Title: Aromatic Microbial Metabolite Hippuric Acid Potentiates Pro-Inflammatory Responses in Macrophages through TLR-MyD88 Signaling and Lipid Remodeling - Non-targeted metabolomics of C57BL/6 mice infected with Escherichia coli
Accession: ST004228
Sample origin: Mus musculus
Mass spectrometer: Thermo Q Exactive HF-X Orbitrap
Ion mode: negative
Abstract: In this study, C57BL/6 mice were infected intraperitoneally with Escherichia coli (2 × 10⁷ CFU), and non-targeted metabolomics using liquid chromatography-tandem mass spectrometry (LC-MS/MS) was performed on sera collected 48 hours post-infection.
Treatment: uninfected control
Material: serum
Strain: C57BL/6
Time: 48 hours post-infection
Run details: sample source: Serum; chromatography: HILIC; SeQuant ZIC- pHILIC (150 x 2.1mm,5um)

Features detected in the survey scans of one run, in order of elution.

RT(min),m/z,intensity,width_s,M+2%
1.87,455.221,1.1e6,18,-
1.87,151.017,7.9e5,15,-
1.87,395.257,5.8e5,9,-
1.87,431.220,5.7e5,15,-
1.87,568.326,5.4e5,10,-
1.87,163.017,5.4e5,15,-
1.87,574.316,4.8e5,17,-
1.87,363.231,3.9e5,12,-
1.87,203.093,3.7e5,15,-
1.87,117.071,3.0e5,9,-
1.87,152.068,2.5e5,9,-
1.87,514.295,2.4e5,17,-
1.89,180.019,4.1e6,15,-
1.89,152.996,3.8e6,16,-
1.89,602.311,2.3e6,18,-
1.89,419.257,1.9e6,13,-
1.89,570.342,1.8e6,18,-
1.89,183.066,1.8e6,8,-
1.89,149.061,1.6e6,9,-
1.89,125.001,1.5e6,16,-
1.89,423.252,1.4e6,17,-
1.89,540.331,1.3e6,12,-
1.89,202.109,1.3e6,9,-
1.89,139.083,1.2e6,13,-
1.89,377.197,1.1e6,11,-
1.89,453.282,1.1e6,17,-
1.89,139.085,1.0e6,12,-
1.89,309.171,9.3e5,6,-
1.89,96.970,8.9e5,56,-
1.89,170.082,8.5e5,12,-
1.89,564.332,8.4e5,12,-
1.89,421.237,8.2e5,11,-
1.89,102.310,7.7e5,13,-
1.89,145.083,7.7e5,16,-
1.89,504.311,7.0e5,16,-
1.89,538.316,6.7e5,10,-
1.89,281.176,6.7e5,12,-
1.89,365.234,6.6e5,17,-
1.89,443.257,6.4e5,6,-
1.89,102.311,6.2e5,13,-
1.89,145.085,5.6e5,18,-
1.89,108.310,4.9e5,16,-
1.89,267.124,4.8e5,16,-
1.89,421.273,4.8e5,15,-
1.89,449.268,4.7e5,17,-
1.89,255.241,4.7e5,7,-
1.89,108.311,4.5e5,16,-
1.89,303.127,4.2e5,8,-
1.89,108.814,4.2e5,16,-
1.89,254.117,3.9e5,9,-
1.89,144.111,3.5e5,9,-
1.89,145.587,3.5e5,17,-
1.89,503.301,3.4e5,13,-
1.89,349.143,3.3e5,16,-
1.89,440.218,3.3e5,10,-
1.89,516.250,2.7e5,17,-
1.89,139.335,2.7e5,9,-
1.89,145.334,2.3e5,13,-
1.89,200.174,2.3e5,9,-
1.90,554.311,3.2e6,11,25
1.90,407.221,2.3e6,10,-
1.90,542.311,9.7e5,8,-
1.90,236.093,9.4e5,8,-
1.90,134.084,9.4e5,8,-
1.90,154.087,6.2e5,39,-
1.90,542.347,6.1e5,8,-
1.90,151.040,5.8e5,10,-
1.90,184.098,5.3e5,17,-
1.90,265.181,4.7e5,7,-
1.90,279.242,4.5e5,9,-
1.90,904.570,3.9e5,9,-
1.90,462.263,3.6e5,9,-
1.90,108.815,3.4e5,16,-
1.90,139.334,3.4e5,15,-
1.90,123.584,2.3e5,7,-
1.90,207.103,2.2e5,20,-
1.90,471.312,2.2e5,7,-
1.90,242.221,2.1e5,7,-
1.92,204.067,2.6e6,6,-
1.92,165.056,2.1e6,8,-
1.92,415.198,1.8e6,6,-
1.92,381.205,8.2e5,7,-
1.92,222.027,8.2e5,6,-
1.92,269.176,7.8e5,10,-
1.92,137.001,5.8e5,13,-
1.92,130.087,4.8e5,4,-
1.92,164.035,4.6e5,11,-
1.92,497.232,3.5e5,10,-
1.92,167.012,3.4e5,15,-
1.92,139.076,3.2e5,13,-
1.92,239.202,2.3e5,10,-
1.92,277.108,2.3e5,9,-
1.94,128.084,3.5e6,4,-
1.94,131.071,2.7e6,11,-
1.94,257.176,2.0e6,6,-
1.94,135.045,1.7e6,7,-
1.94,477.739,1.3e6,6,-
1.94,528.295,1.2e6,6,-
1.94,425.231,1.0e6,6,-
1.94,395.221,6.8e5,9,-
1.94,267.160,5.7e5,8,-
1.94,159.066,5.2e5,4,-
1.94,215.093,4.4e5,20,-
1.94,253.018,4.4e5,10,-
1.94,473.231,4.0e5,7,-
1.94,453.263,3.7e5,9,-
1.94,209.155,3.6e5,6,-
1.94,245.103,3.5e5,6,-
1.94,149.024,2.9e5,6,-
1.94,101.821,2.8e5,4,-
1.94,97.066,2.6e5,4,-
1.94,449.231,2.3e5,4,-
1.96,85.030,3.8e6,4,-
1.96,101.061,3.4e6,10,-
1.96,91.022,2.6e6,79,-
1.96,156.067,2.2e6,3,-
1.96,251.129,1.6e6,4,-
1.96,127.076,1.1e6,8,-
1.96,201.113,9.3e5,4,-
1.96,179.012,9.0e5,16,-
1.96,255.161,8.7e5,4,-
1.96,144.045,5.4e5,7,-
1.96,173.046,4.5e5,7,-
1.96,74.025,4.3e5,3,-
1.96,143.035,3.5e5,7,-
1.96,157.051,2.9e5,15,-
1.98,73.029,1.9e6,8,-
1.98,188.093,1.5e6,8,-
2.00,244.119,3.9e5,10,-
2.00,123.902,3.6e5,12,-
2.00,242.104,2.4e5,9,-
2.00,189.077,2.1e5,10,-
2.02,169.098,2.2e6,6,-
2.02,102.056,6.4e5,19,-
2.02,174.957,5.9e5,8,-
2.02,147.030,3.3e5,10,-
2.03,143.108,2.0e6,4,-
2.03,170.997,5.0e5,13,-
2.03,137.987,2.6e5,15,-
2.03,140.072,2.6e5,12,-
2.05,84.009,1.9e6,7,-
2.07,188.986,3.5e6,8,-
2.09,149.001,2.1e6,45,-
2.09,74.998,2.7e5,26,-
2.11,154.037,4.1e5,32,-
2.13,84.009,2.3e6,54,-
2.13,100.986,2.4e5,25,-
2.26,460.260,7.8e5,7,-
2.30,166.051,2.6e5,22,-
2.31,142.100,3.0e5,7,-
2.35,77.013,3.8e6,11,-
2.35,697.483,2.1e5,6,-
2.41,138.020,2.7e6,60,-
2.41,329.240,2.3e5,29,-
2.41,302.221,2.1e5,26,-
2.43,112.986,3.5e6,13,-
2.43,75.014,1.5e6,11,-
2.43,283.256,7.5e5,27,-
2.43,75.012,6.9e5,4,-
2.43,278.221,6.1e5,30,-
2.43,281.258,3.0e5,13,-
2.43,264.161,2.4e5,34,-
2.43,313.239,2.4e5,26,-
2.43,221.155,2.1e5,25,-
2.45,241.217,1.1e6,40,-
2.45,307.264,5.6e5,27,-
2.45,250.194,2.7e5,20,-
2.45,169.123,2.6e5,22,-
2.45,217.018,2.6e5,13,-
2.45,266.225,2.4e5,36,-
2.46,278.225,4.9e5,25,-
2.48,126.061,3.7e6,12,-
2.48,328.237,1.6e6,28,-
2.48,265.148,4.6e5,45,-
2.48,269.213,3.3e5,26,-
2.48,129.019,2.8e5,13,-
2.50,301.217,8.9e5,32,-
2.50,304.236,8.0e5,30,-
2.50,320.231,6.0e5,32,-
2.50,116.080,2.4e5,19,-
2.50,331.264,2.1e5,31,-
2.52,117.056,3.4e6,10,-
2.52,77.013,2.8e6,16,-
2.52,115.040,2.8e6,21,-
2.52,269.249,7.8e5,38,-
2.52,347.211,3.4e5,7,-
2.52,195.139,2.4e5,27,-
2.54,75.003,9.7e5,4,-
2.54,288.238,3.0e5,17,-
2.54,69.810,3.0e5,30,-
2.54,295.264,2.3e5,30,-
2.56,91.022,2.7e6,37,-
2.56,78.959,1.5e6,8,-
2.56,159.103,3.0e5,19,-
2.58,188.002,7.4e5,11,-
2.58,295.228,3.6e5,31,-
2.59,143.108,2.9e6,59,-
2.59,254.221,1.6e6,31,-
2.59,309.280,9.3e5,23,-
2.59,75.014,7.8e5,6,-
2.59,267.233,7.4e5,28,-
2.59,223.170,7.3e5,34,-
2.59,220.147,6.1e5,64,-
2.59,86.000,4.9e5,45,-
2.59,270.252,2.2e5,21,-
2.61,277.217,3.5e6,29,-
2.61,163.113,1.4e6,66,-
2.61,75.004,8.0e5,19,-
2.61,281.240,7.4e5,15,-
2.61,75.005,7.1e5,13,-
2.61,297.244,5.6e5,37,-
2.61,257.240,4.9e5,29,-
2.61,237.150,4.8e5,27,-
2.61,251.202,4.3e5,21,-
2.61,142.100,3.6e5,18,-
2.61,279.224,3.2e5,21,-
2.61,103.999,3.0e5,49,-
2.61,265.217,2.8e5,27,-
2.61,697.435,2.4e5,27,-
2.63,225.186,9.2e5,30,-
2.63,75.003,6.9e5,4,-
2.63,108.996,5.4e5,43,-
2.63,277.181,5.0e5,27,-
2.63,115.004,3.7e5,18,-
2.63,183.139,2.5e5,41,-
2.63,211.170,2.4e5,31,-
2.65,152.996,1.2e6,23,-
2.65,135.971,5.2e5,73,-
2.65,197.155,4.1e5,28,-
2.65,271.228,4.0e5,35,-
2.65,98.967,2.4e5,26,-
2.67,155.071,2.7e5,32,-
2.67,187.134,2.7e5,15,-
2.69,363.218,3.6e5,23,-
2.69,249.186,3.2e5,17,-
2.69,172.142,2.7e5,22,-
2.69,502.295,2.3e5,11,-
2.71,190.054,2.3e6,15,-
2.71,619.290,1.0e6,20,-
2.71,154.087,9.7e5,28,-
2.71,514.285,8.7e5,16,-
2.71,819.561,8.3e5,38,-
2.71,239.140,8.3e5,71,-
2.71,213.015,7.5e5,22,-
2.71,196.025,7.4e5,28,-
2.71,151.040,5.7e5,26,-
2.71,550.316,5.0e5,13,-
2.71,542.311,4.8e5,15,-
2.71,149.061,4.8e5,27,-
2.71,374.245,4.6e5,32,-
2.71,540.310,4.0e5,18,-
2.71,485.267,3.9e5,13,-
2.71,544.342,2.7e5,38,-
2.71,279.124,2.2e5,18,-
2.72,457.237,3.7e6,32,-
2.72,172.098,2.3e6,26,-
2.72,520.342,1.8e6,16,-
2.72,158.082,1.6e6,19,-
2.72,478.294,1.0e6,16,-
2.72,566.326,9.5e5,29,-
2.72,602.311,9.1e5,26,-
2.72,507.252,7.8e5,18,-
2.72,165.056,6.8e5,30,-
2.72,607.346,6.5e5,20,-
2.72,846.589,5.8e5,26,-
2.72,423.252,5.4e5,21,-
2.72,135.045,5.2e5,26,-
2.72,578.311,4.0e5,13,-
2.72,594.342,3.9e5,41,-
2.72,293.176,3.7e5,20,-
2.72,68.996,3.7e5,19,-
2.72,159.066,3.6e5,10,-
2.72,498.263,3.4e5,36,-
2.72,451.247,3.2e5,15,-
2.72,311.223,2.8e5,27,-
2.72,309.207,2.7e5,7,-
2.72,504.310,2.7e5,30,-
2.72,556.347,2.6e5,4,-
2.72,127.040,2.6e5,19,-
2.72,574.316,2.4e5,11,-
2.72,536.279,2.3e5,27,-
2.72,307.167,2.3e5,27,-
2.72,137.001,2.3e5,28,-
2.72,305.143,2.3e5,7,-
2.72,211.134,2.2e5,13,-
2.74,115.040,3.7e6,10,-
2.74,524.279,3.4e6,27,-
2.74,500.279,3.1e6,22,-
2.74,463.284,2.9e6,28,44
2.74,78.959,2.8e6,21,-
2.74,481.237,2.7e6,25,-
2.74,461.269,2.1e6,27,-
2.74,522.357,2.0e6,22,-
2.74,452.279,1.6e6,16,-
2.74,483.252,1.5e6,22,-
2.74,542.326,1.5e6,30,-
2.74,570.342,1.4e6,27,-
2.74,101.024,1.3e6,16,-
2.74,480.310,1.2e6,17,-
2.74,554.311,1.2e6,20,-
2.74,490.295,1.1e6,15,-
2.74,130.944,7.0e5,10,-
2.74,115.921,6.9e5,9,-
2.74,496.282,6.7e5,16,-
2.74,512.279,6.2e5,17,-
2.74,248.080,5.4e5,12,-
2.74,171.066,4.5e5,19,-
2.74,139.083,4.3e5,21,-
2.74,540.331,4.1e5,13,-
2.74,116.928,3.9e5,12,-
2.74,139.085,3.6e5,26,-
2.74,564.332,3.5e5,6,-
2.74,598.374,3.3e5,17,-
2.74,102.310,3.0e5,19,-
2.74,349.239,2.9e5,23,-
2.74,349.003,2.8e5,11,-
2.74,870.589,2.7e5,26,-
2.74,608.359,2.7e5,19,-
2.74,486.276,2.5e5,15,-
2.74,102.311,2.5e5,34,-
2.74,98.025,2.4e5,18,-
2.74,538.316,2.1e5,10,-
2.76,468.250,2.5e6,22,-
2.76,476.279,2.4e6,22,-
2.76,488.279,2.1e6,34,-
2.76,180.019,1.7e6,17,-
2.76,152.996,1.5e6,11,-
2.76,391.286,1.4e6,18,-
2.76,492.310,1.4e6,25,-
2.76,156.067,1.4e6,10,-
2.76,405.265,1.3e6,13,-
2.76,206.082,1.3e6,30,-
2.76,407.221,1.1e6,15,-
2.76,377.270,8.9e5,19,-
2.76,325.184,7.6e5,34,-
2.76,419.257,7.3e5,25,-
2.76,492.250,6.6e5,18,-
2.76,311.169,6.2e5,77,-
2.76,125.001,6.0e5,19,-
2.76,455.221,5.5e5,21,-
2.76,141.092,5.1e5,31,-
2.76,508.260,5.0e5,23,-
2.76,96.977,4.9e5,65,-
2.76,269.176,4.7e5,9,-
2.76,322.047,4.6e5,28,-
2.76,283.192,3.9e5,15,-
2.76,447.289,3.4e5,9,-
2.76,145.083,3.2e5,25,-
2.76,285.207,3.0e5,21,-
2.76,236.093,2.4e5,23,-
2.78,177.023,3.7e6,4,-
2.78,125.055,2.1e6,7,-
2.78,606.343,2.0e6,29,-
2.78,257.176,1.7e6,6,-
2.78,415.198,1.1e6,7,-
2.78,131.071,1.1e6,27,-
2.78,303.127,8.9e5,4,-
2.78,147.066,7.4e5,7,-
2.78,265.181,6.4e5,6,-
2.78,148.040,6.1e5,9,-
2.78,127.050,6.0e5,8,-
2.78,866.557,6.0e5,13,-
2.78,377.197,5.4e5,15,-
2.78,567.330,4.2e5,19,-
2.78,152.035,4.1e5,31,-
2.78,281.176,4.0e5,9,-
2.78,273.092,3.5e5,9,-
2.78,381.205,3.3e5,13,-
2.78,395.221,3.2e5,21,-
2.78,99.045,3.2e5,30,-
2.78,238.109,3.1e5,22,-
2.78,449.268,2.7e5,16,-
2.78,361.202,2.7e5,28,-
2.80,147.056,4.0e6,3,-
2.80,167.071,3.2e6,3,-
2.80,277.112,3.0e6,3,-
2.80,201.113,2.9e6,4,-
2.80,130.066,2.8e6,3,-
2.80,337.039,2.2e6,4,-
2.80,174.056,2.1e6,6,-
2.80,125.024,1.8e6,8,-
2.80,180.034,1.8e6,4,-
2.80,253.145,1.5e6,4,-
2.80,127.076,1.5e6,4,-
2.80,414.236,1.4e6,3,-
2.80,425.232,1.4e6,4,-
2.80,143.035,1.3e6,4,-
2.80,128.084,1.2e6,7,-
2.80,255.160,1.1e6,4,-
2.80,227.997,1.0e6,6,-
2.80,484.260,9.9e5,25,-
2.80,215.092,9.5e5,4,-
2.80,128.035,9.5e5,6,-
2.80,132.045,9.3e5,7,-
2.80,379.141,8.7e5,4,-
2.80,703.405,7.5e5,3,-
2.80,162.023,7.0e5,6,-
2.80,267.161,6.3e5,3,-
2.80,241.145,5.7e5,8,-
2.80,177.041,5.6e5,7,-
